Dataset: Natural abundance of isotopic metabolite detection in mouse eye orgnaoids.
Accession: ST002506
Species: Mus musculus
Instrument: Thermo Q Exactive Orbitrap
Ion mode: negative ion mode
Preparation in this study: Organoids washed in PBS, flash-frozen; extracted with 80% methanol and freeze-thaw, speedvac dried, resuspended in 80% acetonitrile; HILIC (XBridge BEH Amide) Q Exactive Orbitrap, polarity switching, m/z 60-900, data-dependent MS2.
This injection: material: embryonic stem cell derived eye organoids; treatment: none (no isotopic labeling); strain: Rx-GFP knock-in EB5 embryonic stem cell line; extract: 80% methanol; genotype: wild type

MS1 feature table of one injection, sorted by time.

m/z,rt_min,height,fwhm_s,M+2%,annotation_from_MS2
128.8921,7.14,2.4e6,15,-,
92.9286,7.19,2.2e6,16,-,
203.0825,7.25,3.1e6,21,-,Tryptophan; C11H12N2O2 [M-H]-
139.9845,7.27,3.1e6,11,8,
200.0483,7.27,2.8e6,24,-,
239.0591,7.27,1.7e6,23,36,
89.0248,7.30,1.8e8,6,-,
164.0717,7.30,3.2e7,23,-,C9H11NO2 [M-H]-
174.0458,7.35,4.4e6,8,69,
229.0482,7.41,2.3e6,36,34,
92.9286,7.43,1.9e6,10,-,
92.0349,7.49,1.6e7,6,-,
89.0248,7.52,2.8e8,15,-,
90.0282,7.65,9.2e6,7,-,
166.0640,7.73,1.8e6,37,-,
70.9461,7.73,1.5e6,44,-,
224.0098,7.73,1.2e6,24,-,
90.0282,7.76,1.4e7,13,-,
92.9286,7.76,2.6e6,34,-,
94.9257,7.76,1.8e6,53,-,
89.0470,7.76,1.5e6,8,-,
89.0018,7.76,1.4e6,7,-,
123.0483,7.79,1.3e6,23,-,
130.8891,7.81,1.8e6,50,-,
128.0391,7.84,1.2e6,36,-,
92.0349,7.89,2.8e7,10,-,
89.1133,7.89,2.2e6,18,-,
123.0483,7.89,1.7e6,21,-,
128.0312,7.89,1.4e6,24,-,
117.0385,7.89,1.2e6,37,-,
128.0352,7.92,2.0e8,36,1,
149.0550,7.92,4.2e6,42,-,
164.0119,7.92,3.9e6,26,31,
89.0475,7.92,2.5e6,11,-,
117.0192,7.92,2.1e6,31,-,C4H5O4-
108.0296,7.92,1.9e6,37,-,
159.0855,7.92,1.4e6,27,-,
92.0350,7.95,4.1e7,6,-,
235.0722,7.95,2.4e6,15,-,
146.0822,7.95,2.1e6,11,-,
